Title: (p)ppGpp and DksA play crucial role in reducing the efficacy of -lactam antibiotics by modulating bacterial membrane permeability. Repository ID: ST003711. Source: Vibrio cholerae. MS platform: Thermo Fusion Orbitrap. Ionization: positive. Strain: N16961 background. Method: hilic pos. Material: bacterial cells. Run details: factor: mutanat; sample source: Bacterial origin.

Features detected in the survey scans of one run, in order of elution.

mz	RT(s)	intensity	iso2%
131.0340	366	4.9e4	-
148.0378	366	4.9e4	-
147.5831	366	4.7e4	-
375.1147	366	4.4e4	-
648.2726	366	4.3e4	-
457.1120	366	3.9e4	-
265.1295	366	3.5e4	-
212.8423	366	3.2e4	-
686.2283	366	2.8e4	-
546.0634	366	2.5e4	-
927.4599	366	2.4e4	-
344.1818	366	2.2e4	-
712.2439	366	1.5e4	-
254.1500	366	1.4e4	-
470.2805	366	1.3e4	-
272.1606	366	8.7e3	-
189.0870	366	7.8e3	-
274.1398	366	5.3e3	-
566.0886	367	6.1e4	-
605.0182	367	5.9e4	-
157.0608	367	5.9e4	-
501.0287	367	5.4e4	-
187.1077	367	5.1e4	-
300.0592	367	5.1e4	-
568.1379	367	4.5e4	-
576.0740	367	4.3e4	-
550.1147	367	4.0e4	-
194.1023	367	3.7e4	-
284.1341	367	3.5e4	-
290.1347	367	3.2e4	-
455.2248	367	2.7e4	-
132.0769	367	2.3e4	-
277.1395	367	2.1e4	-
471.3542	367	2.0e4	-
159.0764	367	1.8e4	-
306.0756	367	1.5e4	-
146.0811	367	1.4e4	-
285.0982	367	1.4e4	-
642.9742	367	1.3e4	-
554.9587	367	1.3e4	-
180.0768	367	1.1e4	-
614.0301	367	7.5e3	-
151.0965	367	7.1e3	-
275.1241	367	6.5e3	-
276.1190	369	6.7e4	-
331.0538	369	5.6e4	-
405.0095	369	5.4e4	-
262.1034	369	4.9e4	-
356.0759	369	4.1e4	-
116.0707	369	3.4e4	-
213.1234	369	2.9e4	-
130.0864	369	2.6e4	-
85.0285	369	2.3e4	-
304.1504	369	2.2e4	-
74.0602	369	2.2e4	-
923.3921	369	2.0e4	-
349.0675	369	2.0e4	-
98.0602	369	1.9e4	-
727.0771	369	1.7e4	-
766.1831	369	1.7e4	-
163.0601	369	1.5e4	-
174.0873	369	1.3e4	-
248.0909	369	1.1e4	-
223.0826	369	9.5e3	-
139.1482	369	6.9e3	-
620.1000	371	6.7e4	-
184.1445	371	6.7e4	-
730.2433	371	5.4e4	-
379.0637	371	5.3e4	-
270.1449	371	3.8e4	-
257.1860	371	3.6e4	-
289.0918	371	3.6e4	-
127.0391	371	3.5e4	-
258.1449	371	3.1e4	-
621.8418	371	2.9e4	-
266.0884	371	2.8e4	-
145.0496	371	2.7e4	-
180.0866	371	2.7e4	-
728.1431	371	2.1e4	-
259.0813	371	2.0e4	-
97.0285	371	1.9e4	-
799.1272	371	1.8e4	-
230.1499	371	1.8e4	-
134.0449	371	1.5e4	-
483.9937	371	1.3e4	-
768.1993	371	1.3e4	-
750.1272	371	6.6e3	-
285.1194	373	6.1e4	-
173.0210	373	5.9e4	-
315.0589	373	5.6e4	-
129.0659	373	5.2e4	-
455.0119	373	5.1e4	-
716.2633	373	4.5e4	-
288.2030	373	3.4e4	-
331.0449	373	2.6e4	-
457.0093	373	2.2e4	-
444.0317	373	2.0e4	-
220.1543	373	2.0e4	-
245.1861	373	1.9e4	-
344.0856	373	1.7e4	-
419.0353	373	1.6e4	-
590.0897	373	1.5e4	-
70.0653	373	1.2e4	-
766.1013	373	1.0e4	-
342.0699	373	5.6e3	-
219.0976	374	4.9e4	-
640.0452	374	3.0e4	-
484.1168	374	2.9e4	-
349.0544	374	2.9e4	-
423.9822	374	2.9e4	-
336.1401	374	2.7e4	-
377.1303	374	2.4e4	-
227.1139	374	2.3e4	-
370.0524	374	2.0e4	-
204.0867	374	1.7e4	-
325.2234	374	1.3e4	-
408.0083	374	1.3e4	-
164.0568	374	1.3e4	-
271.0690	374	1.3e4	-
353.0147	374	1.3e4	-
400.9550	374	1.1e4	-
173.1285	374	1.0e4	-
137.0588	374	9.7e3	-
362.9990	374	9.3e3	-
473.2649	374	8.6e3	-
146.1652	374	7.6e3	-
303.1486	374	7.3e3	-
226.1802	374	6.0e3	-
166.0533	376	5.6e4	-
606.0844	376	3.6e4	-
330.0698	376	3.4e4	-
248.9327	376	3.1e4	-
284.0531	376	1.7e4	-
244.1292	376	1.5e4	-
340.0196	376	1.5e4	-
345.0707	376	1.1e4	-
360.9782	376	9.6e3	-
231.1340	376	8.6e3	-
76.0395	376	8.2e3	-
387.0103	376	7.7e3	-
363.0813	376	7.4e3	-
208.1333	376	6.4e3	-
288.1918	378	4.3e4	-
203.1390	378	4.1e4	-
465.9927	378	3.9e4	-
422.0361	378	3.5e4	-
322.1246	378	3.1e4	-
185.0323	378	2.8e4	-
130.0976	378	2.3e4	-
664.1165	378	2.1e4	-
302.0636	378	1.9e4	-
87.0442	378	1.4e4	-
145.1336	378	1.3e4	-
399.9711	378	1.2e4	-
322.0705	378	1.1e4	-
329.0040	378	1.1e4	-
216.9066	378	1.1e4	-
450.0187	378	1.0e4	-
262.9120	378	9.9e3	-
470.3701	378	9.2e3	-
503.9487	378	9.1e3	-
434.3127	378	8.6e3	-
213.0159	378	6.3e3	-
362.0151	380	4.6e4	-
283.0190	380	4.2e4	-
320.9749	380	3.9e4	-
112.0506	380	3.3e4	-
472.8817	380	2.6e4	-
456.9076	380	1.8e4	-
273.0370	380	1.7e4	-
551.1954	380	1.7e4	-
116.0108	380	1.6e4	-
412.0420	380	1.3e4	-
338.9470	380	1.2e4	-
346.0412	380	1.1e4	-
258.1101	380	9.9e3	-
559.0226	380	9.7e3	-
248.0319	380	9.0e3	-
109.0285	380	8.9e3	-
170.1288	380	8.6e3	-
596.9787	380	8.4e3	-
439.9771	380	7.0e3	-
592.8409	380	7.0e3	-
402.0213	381	4.9e4	-
98.9843	381	4.1e4	-
556.1380	381	4.1e4	-
508.0032	381	2.7e4	-
556.3218	381	2.7e4	-
689.0711	381	2.5e4	-
357.2861	381	2.4e4	-
106.0500	381	1.8e4	-
351.0588	381	1.7e4	-
787.0482	381	1.5e4	-
673.0972	381	1.4e4	-
570.8587	381	1.2e4	-
386.0473	381	1.1e4	-
268.0850	381	1.0e4	-
442.9656	381	9.9e3	-
152.0567	381	9.8e3	-
554.8846	381	9.3e3	-
517.0125	381	9.1e3	-
232.1655	381	9.0e3	-
668.8355	381	8.7e3	-
521.0669	381	8.1e3	-
443.1064	381	7.7e3	-
537.9539	381	7.5e3	-
331.2340	381	7.0e3	-
99.1170	381	6.6e3	-
198.0526	383	6.9e4	-
225.0159	383	5.7e4	-
635.1414	383	3.8e4	-
291.9750	383	3.7e4	-
168.0768	383	3.3e4	-
434.9257	383	3.0e4	-
404.0257	383	1.9e4	-
311.2078	383	1.8e4	-
207.0053	383	1.5e4	-
272.8728	383	1.4e4	-
418.9518	383	1.4e4	-
533.2568	383	1.1e4	-
727.0270	383	9.2e3	-
237.9789	383	6.8e3	-
474.8800	383	5.4e3	-
256.2636	383	5.2e3	-
214.0589	385	6.6e4	-
172.0968	385	5.7e4	-
358.9801	385	2.1e4	-
568.1380	385	1.9e4	-
171.1129	385	1.7e4	-
154.0863	385	1.6e4	-
211.1053	385	1.6e4	-
392.8318	385	1.3e4	-
256.8989	385	1.1e4	-
101.0598	385	1.1e4	-
229.1295	385	8.2e3	-
608.8147	385	7.1e3	-
170.0965	385	5.1e3	-
122.0894	385	4.9e3	-
601.9256	385	4.7e3	-
500.1755	387	4.5e4	-
230.1864	387	3.2e4	-
408.8057	387	1.6e4	-
506.7827	387	1.6e4	-
363.0122	387	1.5e4	-
484.2015	387	1.3e4	-
490.8086	387	1.1e4	-
512.7908	387	8.0e3	-
596.9220	387	7.4e3	-
225.1962	387	7.2e3	-
158.0965	387	6.5e3	-
427.3783	387	5.3e3	-
255.2431	387	4.9e3	-
425.0364	387	4.6e3	-
246.1271	389	6.6e4	-
391.1824	389	5.9e4	-
441.1110	389	4.3e4	-
688.1740	389	3.8e4	-
430.7876	389	3.4e4	-
176.8941	389	3.1e4	-
544.7387	389	3.1e4	-
329.0859	389	2.7e4	-
528.7647	389	2.5e4	-
266.1057	389	1.9e4	-
246.1085	389	1.5e4	-
361.2446	389	1.3e4	-
582.6947	389	1.2e4	-
110.0714	389	1.1e4	-
680.6714	389	9.0e3	-
664.6975	389	9.0e3	-
546.7364	389	8.9e3	-
545.9590	389	6.9e3	-
160.9202	389	4.9e3	-
626.7416	389	4.8e3	-
132.0656	389	4.7e3	-
427.0954	390	6.7e4	-
158.9220	390	5.5e4	-
217.1679	390	4.1e4	-
111.0554	390	3.0e4	-
278.8808	390	1.9e4	-
465.0513	390	1.6e4	-
244.2020	390	1.6e4	-
452.7696	390	8.9e3	-
296.8530	390	8.9e3	-
494.0339	390	7.9e3	-
550.7467	390	7.6e3	-
702.6536	390	7.0e3	-
530.7631	390	6.0e3	-
520.6943	390	5.8e3	-
642.7157	390	5.8e3	-
357.2403	390	5.2e3	-
292.8182	390	5.0e3	-
294.8548	392	6.8e4	-
446.7616	392	3.6e4	-
358.1012	392	3.5e4	-
264.0901	392	3.4e4	-
254.1266	392	2.9e4	-
312.8269	392	2.0e4	-
290.1711	392	1.9e4	-
277.2653	392	1.8e4	-
375.2240	392	1.6e4	-
246.0795	392	1.5e4	-
566.7207	392	1.5e4	-
484.7175	392	1.3e4	-
424.7149	392	1.1e4	-
386.7590	392	1.1e4	-
254.1611	392	1.0e4	-
283.2245	392	7.8e3	-
542.6760	392	6.8e3	-
352.8136	392	6.3e3	-
604.6765	392	5.0e3	-
568.7184	392	5.0e3	-
213.2074	392	4.9e3	-
164.1282	394	2.4e4	-
368.7875	394	2.0e4	-
406.7433	394	1.9e4	-
422.7173	394	1.6e4	-
468.7435	394	1.5e4	-
414.8137	394	1.3e4	-
142.9481	394	1.1e4	-
174.1278	394	1.1e4	-
198.8760	394	1.0e4	-
108.0557	394	8.5e3	-
309.2274	394	7.0e3	-
432.7859	394	6.5e3	-
544.6738	394	6.1e3	-
116.0529	394	6.0e3	-
392.7669	394	5.5e3	-
196.8779	396	6.2e4	-
244.1656	396	6.1e4	-
143.1179	396	3.3e4	-
384.7613	396	2.0e4	-
180.9040	396	1.8e4	-
127.1230	396	1.3e4	-
224.1160	396	1.3e4	-
391.2844	396	1.2e4	-
187.1572	396	1.0e4	-
370.7850	396	1.0e4	-
116.0165	396	5.8e3	-
334.3035	396	5.7e3	-
526.7022	396	5.2e3	-
504.7203	396	4.7e3	-
202.1550	397	3.4e4	-
332.8108	397	2.2e4	-
131.0990	397	1.9e4	-
131.1025	397	1.3e4	-
288.7820	397	1.3e4	-
408.7410	397	1.0e4	-
272.8079	397	9.3e3	-
260.0530	397	8.9e3	-
308.7844	397	8.4e3	-
498.6472	397	7.7e3	-
199.2056	397	7.4e3	-
480.6760	397	6.9e3	-
496.6499	397	5.7e3	-
348.7381	397	5.0e3	-
106.0864	399	5.9e4	-
169.0738	399	5.6e4	-
131.1363	399	2.9e4	-
153.0999	399	2.7e4	-
214.8499	399	2.3e4	-
131.5180	399	1.7e4	-
344.7431	399	1.6e4	-
168.1496	399	1.4e4	-
362.7144	399	1.1e4	-
115.0877	399	1.1e4	-
287.2217	399	9.9e3	-
390.7694	399	9.0e3	-
482.6733	399	8.8e3	-
316.8369	399	8.5e3	-
72.0446	399	8.1e3	-
452.3220	399	7.9e3	-
131.1330	399	7.8e3	-
131.1351	399	7.3e3	-
109.0761	399	6.9e3	-
271.2269	399	6.1e3	-
309.2466	399	5.2e3	-
161.1285	401	1.5e4	-
420.3191	401	1.4e4	-
217.1071	401	7.1e3	-
276.2535	401	7.1e3	-
218.8600	401	5.1e3	-
221.1384	401	5.0e3	-
522.2030	403	5.4e4	-
543.1323	403	2.5e4	-
199.1693	403	1.1e4	-
276.1554	403	7.3e3	-
205.0859	403	7.0e3	-
131.2052	403	6.7e3	-
269.2113	403	4.9e3	-
195.1229	403	4.9e3	-
372.3192	403	4.6e3	-
652.1505	405	6.2e4	-
706.0803	405	6.1e4	-
690.1066	405	3.7e4	-
99.0918	405	2.7e4	-
766.1019	405	2.7e4	-
804.0575	405	1.9e4	-
470.0474	405	1.7e4	-
842.0130	405	1.6e4	-
728.1457	405	1.4e4	-
